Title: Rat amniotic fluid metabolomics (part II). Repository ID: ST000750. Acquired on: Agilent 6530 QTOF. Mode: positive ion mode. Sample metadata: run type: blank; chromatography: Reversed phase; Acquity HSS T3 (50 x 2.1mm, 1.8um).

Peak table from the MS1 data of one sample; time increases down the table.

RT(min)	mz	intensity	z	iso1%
1.08	337.089	3.7e3	-	-
1.09	90.502	4.0e3	-	-
1.10	189.086	5.9e3	-	-
1.12	166.063	1.2e4	-	-
1.17	259.093	1.1e4	-	-
1.17	214.002	6.6e3	-	-
1.17	111.531	5.6e3	-	-
1.17	125.529	4.0e3	-	-
1.17	460.088	3.7e3	1	20
1.17	84.044	2.0e4	-	-
1.17	91.018	1.5e4	-	-
1.17	214.003	6.4e3	-	-
1.17	105.014	4.3e3	-	-
1.17	149.023	3.7e3	-	-
1.18	105.016	3.6e3	-	-
1.19	179.048	9.6e3	-	-
1.19	191.023	6.8e3	-	-
1.19	145.026	4.2e3	-	-
1.20	122.028	1.2e4	-	-
1.22	269.160	1.3e4	1	19
1.23	148.096	1.6e4	-	-
1.23	233.148	5.4e3	-	-
1.23	114.060	3.7e3	-	-
1.24	153.040	2.0e4	-	-
1.24	132.066	9.3e3	-	-
1.24	90.055	7.9e3	-	-
1.25	294.174	5.1e3	-	-
1.26	160.104	4.7e3	-	-
1.27	147.043	6.7e3	-	-
1.27	140.067	4.6e3	-	-
1.29	123.043	1.1e4	-	-
1.29	220.037	9.4e3	-	-
1.29	119.049	5.2e3	-	-
1.29	198.006	4.0e3	-	-
1.30	369.225	6.2e3	1	21
1.30	156.981	4.7e3	-	-
1.31	230.158	5.6e3	-	-
1.32	221.094	2.5e4	1	16
1.32	243.077	4.6e3	-	-
1.33	267.058	6.7e3	-	-
1.33	245.076	4.8e3	-	-
1.33	200.127	4.6e3	-	-
1.34	113.034	1.0e4	-	-
1.37	166.030	3.5e3	2	21
1.41	284.500	1.8e4	3	46
1.41	69.070	8.9e3	-	-
1.41	426.247	7.2e3	2	50
1.42	241.154	7.3e3	-	-
1.46	233.148	5.0e3	-	-
1.47	307.045	5.4e3	-	-
1.47	274.096	5.1e3	-	-
1.47	454.220	3.9e3	1	27
1.47	432.238	1.3e4	1	25
1.48	176.065	6.5e3	-	-
1.48	247.054	6.4e3	1	19
1.48	405.191	5.6e3	1	21
1.48	477.105	4.2e3	-	-
1.49	231.084	2.2e4	-	-
1.51	205.064	1.1e4	-	-
1.53	322.187	1.9e4	1	21
1.55	216.054	7.0e3	-	-
1.56	301.143	5.1e3	-	-
1.60	276.144	4.8e3	-	-
1.61	249.055	9.0e3	1	15
1.62	199.084	8.2e3	-	-
1.62	129.065	5.4e3	-	-
1.62	149.019	3.9e3	-	-
1.65	126.039	1.0e4	-	-
1.66	215.028	9.8e3	-	-
1.66	168.065	9.1e3	-	-
1.66	150.050	7.5e3	2	17
1.66	85.015	5.6e3	-	-
1.66	174.125	5.2e3	-	-
1.67	105.529	1.2e4	-	-
1.67	342.841	6.3e3	3	46
1.67	130.066	6.2e3	-	-
1.67	176.046	4.7e3	-	-
1.67	261.145	4.9e3	-	-
1.68	167.015	3.6e3	-	-
1.71	173.078	8.4e3	-	-
1.71	152.070	7.4e3	-	-
1.71	194.118	5.6e3	-	-
1.71	166.031	4.2e3	-	-
1.72	154.052	1.7e4	-	-
1.74	189.008	1.3e4	-	-
1.74	221.092	4.2e3	-	-
1.75	160.076	1.2e4	-	-
1.75	149.018	4.7e3	-	-
1.75	124.029	4.3e3	-	-
1.77	346.011	3.5e3	1	28
1.79	168.063	5.3e3	-	-
1.80	294.153	5.1e3	1	24
1.80	169.050	4.3e3	-	-
1.81	137.045	1.4e4	1	10
1.81	291.071	1.4e4	1	14
1.81	307.045	8.7e3	1	17
1.82	116.056	7.5e3	-	-
1.82	350.085	4.0e3	-	-
1.83	184.046	1.3e4	-	-
1.83	76.022	4.0e3	-	-
